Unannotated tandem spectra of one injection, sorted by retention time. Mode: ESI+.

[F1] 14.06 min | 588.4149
data = [(279.2145, 10), (329.1251, 9), (387.2445, 16), (403.7458, 18), (436.9988, 10), (473.1686, 10), (483.9897, 22), (487.4372, 13), (490.4417, 22), (500.1750, 18), (501.1077, 15), (507.3021, 19), (515.2548, 14), (517.7209, 9), (521.0466, 9), (525.2683, 47), (528.1912, 15), (530.3967, 29), (532.1866, 12), (543.3591, 69), (545.2401, 38), (547.2829, 17), (553.3444, 89), (558.6534, 32), (569.4276, 15), (570.4508, 100), (571.3162, 97), (572.1526, 17)]

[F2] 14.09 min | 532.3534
data = [(319.1095, 4), (320.1131, 2), (375.1710, 54), (376.1740, 100), (431.2335, 27), (432.2368, 100), (487.2963, 3), (488.2991, 42)]

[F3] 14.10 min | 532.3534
data = [(431.2226, 6), (432.2248, 19), (487.3506, 14), (488.3044, 100)]

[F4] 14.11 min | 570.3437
data = [(104.1068, 6), (124.9993, 3), (184.0728, 100), (185.0764, 33), (186.0771, 21)]

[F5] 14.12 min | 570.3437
data = [(183.9962, 73), (185.0547, 27), (186.0327, 15), (385.3545, 13), (514.3820, 4), (550.3751, 3), (551.3600, 31), (552.4105, 100), (553.5037, 2)]

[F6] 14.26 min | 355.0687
data = [(91.0571, 2), (266.9987, 5), (267.9988, 7), (268.9775, 3), (269.9770, 5), (285.0089, 63), (286.0090, 100), (340.0385, 3), (355.0690, 20)]

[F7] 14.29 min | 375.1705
data = [(263.0461, 48), (319.1086, 100), (375.1710, 56)]

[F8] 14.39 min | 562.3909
data = [(135.0763, 13), (138.1450, 20), (265.1998, 15), (267.3301, 48), (310.2059, 46), (323.3951, 26), (324.1790, 53), (327.1694, 59), (339.2923, 63), (362.3960, 97), (370.3758, 39), (403.1998, 48), (408.2777, 36), (453.9642, 28), (457.2216, 100), (476.8547, 21), (487.3490, 60), (489.3196, 85), (490.4393, 37), (502.3132, 96), (503.8862, 49), (505.3698, 35), (526.4688, 69), (532.1928, 74), (543.6309, 32), (544.4988, 73), (557.2876, 77)]

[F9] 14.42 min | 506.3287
data = [(106.8572, 5), (108.0163, 4), (166.1400, 4), (190.0385, 4), (193.0486, 4), (375.1727, 7), (376.1730, 51), (377.1774, 71), (432.2354, 36), (433.2396, 100), (468.3602, 4), (489.3018, 61)]

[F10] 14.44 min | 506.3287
data = [(146.9332, 6), (165.0981, 3), (193.1684, 6), (280.9049, 2), (281.9298, 6), (361.4185, 6), (383.3377, 29), (489.2840, 100), (490.1810, 3), (496.0570, 2)]

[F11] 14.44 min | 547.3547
data = [(104.1069, 4), (124.9990, 3), (133.0856, 4), (184.0728, 100), (185.0764, 49), (186.0771, 56), (187.0808, 10), (207.9971, 3), (292.2359, 2), (375.1557, 4)]

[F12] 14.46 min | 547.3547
data = [(125.0110, 3), (126.9864, 4), (184.1131, 36), (185.1193, 45), (186.0912, 51), (187.0749, 11), (207.9680, 2), (242.0343, 2), (251.2499, 5), (265.1083, 3), (312.1627, 3), (421.0188, 4), (455.3660, 4), (484.3799, 3), (487.4113, 5), (488.2158, 4), (500.2607, 3), (501.2419, 8), (502.2592, 13), (503.4744, 3), (515.7031, 4), (527.5552, 2), (528.2308, 9), (529.4344, 100), (530.3898, 53), (531.6104, 3), (538.0510, 6), (545.2071, 2)]

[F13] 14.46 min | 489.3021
data = [(201.1480, 7), (263.0449, 6), (264.0484, 7), (265.0531, 5), (319.1081, 16), (320.1114, 50), (321.1141, 46), (375.1702, 9), (376.1736, 71), (377.1767, 100), (432.2377, 2), (433.2402, 6)]

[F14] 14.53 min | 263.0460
data = [(85.0031, 3), (109.0295, 5), (119.0925, 6), (121.1542, 10), (123.0825, 6), (132.9213, 2), (136.9762, 3), (147.1310, 8), (149.1609, 9), (151.1404, 3), (161.1293, 10), (189.2110, 6), (191.1599, 3), (203.2014, 3), (217.1189, 7), (245.1308, 100), (245.9483, 5)]

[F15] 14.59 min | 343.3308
data = [(171.0203, 100), (179.0130, 51), (219.1750, 20), (298.1382, 95), (299.1003, 92), (325.3662, 21), (326.7811, 56)]

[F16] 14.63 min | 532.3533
data = [(319.1083, 4), (375.1708, 100), (431.2333, 82), (487.2957, 29), (532.3536, 5)]

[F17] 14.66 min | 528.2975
data = [(181.1402, 13), (371.9283, 12), (373.1646, 10), (385.1811, 14), (386.3104, 10), (387.2166, 100), (428.3726, 5), (469.9062, 7), (510.3224, 53)]

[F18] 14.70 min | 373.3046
data = [(91.0568, 6), (119.0201, 4), (143.1310, 4), (165.0627, 4), (187.0957, 9), (261.0655, 4), (263.2449, 4), (269.0525, 4), (283.0484, 4), (285.0091, 28), (286.0088, 13), (287.0060, 100), (301.0565, 5), (357.0664, 44), (373.3095, 11)]

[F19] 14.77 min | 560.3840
data = [(143.0667, 6), (183.9970, 26), (259.0472, 6), (300.2457, 3), (340.2649, 8), (355.1487, 16), (366.3408, 5), (373.1617, 4), (374.1043, 12), (388.2701, 5), (397.3382, 9), (403.4534, 10), (414.4985, 5), (419.3513, 7), (457.5264, 3), (462.4603, 9), (499.0669, 8), (501.3659, 5), (513.4932, 12), (515.4778, 21), (516.9404, 4), (524.4787, 9), (525.2606, 7), (537.9091, 25), (540.3121, 8), (542.3842, 100), (543.3115, 24), (544.1345, 5)]

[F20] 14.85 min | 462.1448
data = [(206.1671, 4), (224.0203, 7), (238.1233, 4), (247.0237, 2), (264.2702, 3), (265.2931, 3), (266.1392, 5), (281.1784, 3), (318.3587, 2), (374.4274, 2), (388.0967, 8), (399.3780, 33), (403.1457, 4), (407.2278, 4), (417.3190, 19), (427.4487, 5), (433.3036, 2), (444.1702, 66), (445.1425, 100)]

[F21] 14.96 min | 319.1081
data = [(262.9843, 100)]

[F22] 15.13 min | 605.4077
data = [(135.0932, 2), (165.1777, 2), (215.0896, 3), (249.1245, 3), (265.2590, 32), (267.2490, 11), (277.3164, 3), (294.2351, 2), (321.3187, 3), (357.0778, 2), (398.1355, 4), (400.3460, 3), (517.3807, 6), (531.5388, 6), (542.3123, 6), (544.1898, 18), (545.5921, 10), (546.6307, 12), (547.3877, 100), (551.3174, 3), (560.3804, 6), (573.5264, 6), (574.2863, 3), (587.4000, 24), (588.4283, 12), (595.3034, 2)]

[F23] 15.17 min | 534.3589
data = [(320.1119, 4), (321.1151, 3), (375.1696, 20), (376.1742, 83), (377.1772, 100), (431.2343, 4), (432.2362, 43), (433.2397, 87), (488.3010, 8), (489.3021, 39), (534.3656, 6)]

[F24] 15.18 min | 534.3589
data = [(432.2440, 8), (433.2398, 18), (488.3011, 21), (489.2829, 100), (489.9051, 5)]

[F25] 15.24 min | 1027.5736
data = [(361.2231, 12), (385.2687, 34), (502.2777, 38), (508.2827, 4), (525.2739, 3), (526.2791, 100), (527.2815, 2), (905.6854, 3), (965.5389, 2), (966.6061, 8), (1009.5553, 4)]

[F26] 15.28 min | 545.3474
data = [(104.1068, 58), (105.1101, 17), (106.1108, 2), (124.9368, 4), (124.9994, 4), (133.0853, 7), (165.0905, 3), (167.9792, 42), (184.0728, 100), (185.0764, 33), (185.9897, 20), (186.0771, 17), (207.9979, 5), (247.2044, 3), (291.2310, 3), (349.2091, 4), (431.2237, 2), (485.2032, 34), (503.2128, 18), (528.3312, 6)]

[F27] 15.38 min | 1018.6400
data = [(435.1657, 3), (509.1420, 4), (531.2809, 72), (532.2484, 100), (548.4368, 4), (758.7565, 3), (834.5510, 2), (892.7394, 5), (914.4304, 3), (987.3284, 4), (1001.2614, 8)]

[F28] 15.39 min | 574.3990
data = [(291.2015, 3), (292.1787, 2), (335.2553, 5), (336.0583, 2), (389.2502, 65), (403.2739, 10), (431.3354, 2), (448.4133, 2), (469.2790, 4), (476.3423, 2), (487.3996, 25), (529.3876, 100), (530.3362, 2), (556.3347, 23), (557.4855, 4)]

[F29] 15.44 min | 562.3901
data = [(215.0294, 11), (242.2878, 9), (276.0130, 9), (353.3029, 14), (371.2617, 11), (397.2752, 14), (399.2259, 12), (408.3614, 9), (451.2020, 75), (452.2487, 100), (461.1957, 11), (480.5870, 9), (487.4857, 26), (488.2486, 12), (499.3895, 14), (501.2242, 20), (502.4072, 10), (504.4252, 13), (505.1466, 13), (506.2249, 16), (517.3193, 31), (526.2399, 12), (528.5403, 9), (530.1584, 8), (543.8027, 18), (544.5471, 31), (545.3738, 18), (553.0110, 24)]

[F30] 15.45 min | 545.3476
data = [(104.1069, 46), (105.1101, 9), (124.9996, 2), (184.0729, 100), (185.0767, 13), (375.1573, 4), (376.1662, 2), (527.3316, 5), (532.3500, 2), (545.3403, 7)]

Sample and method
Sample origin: Mus musculus
Acquired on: LTQ Orbitrap Velos
Sample: extract: MPLEx chloroform/methanol, lipid phase; method: LC-MS/MS lipidomics, positive mode, C18 150 mm; material: brain cortex; time: 2 days; treatment: mock (PBS); strain: C57BL/6J
Data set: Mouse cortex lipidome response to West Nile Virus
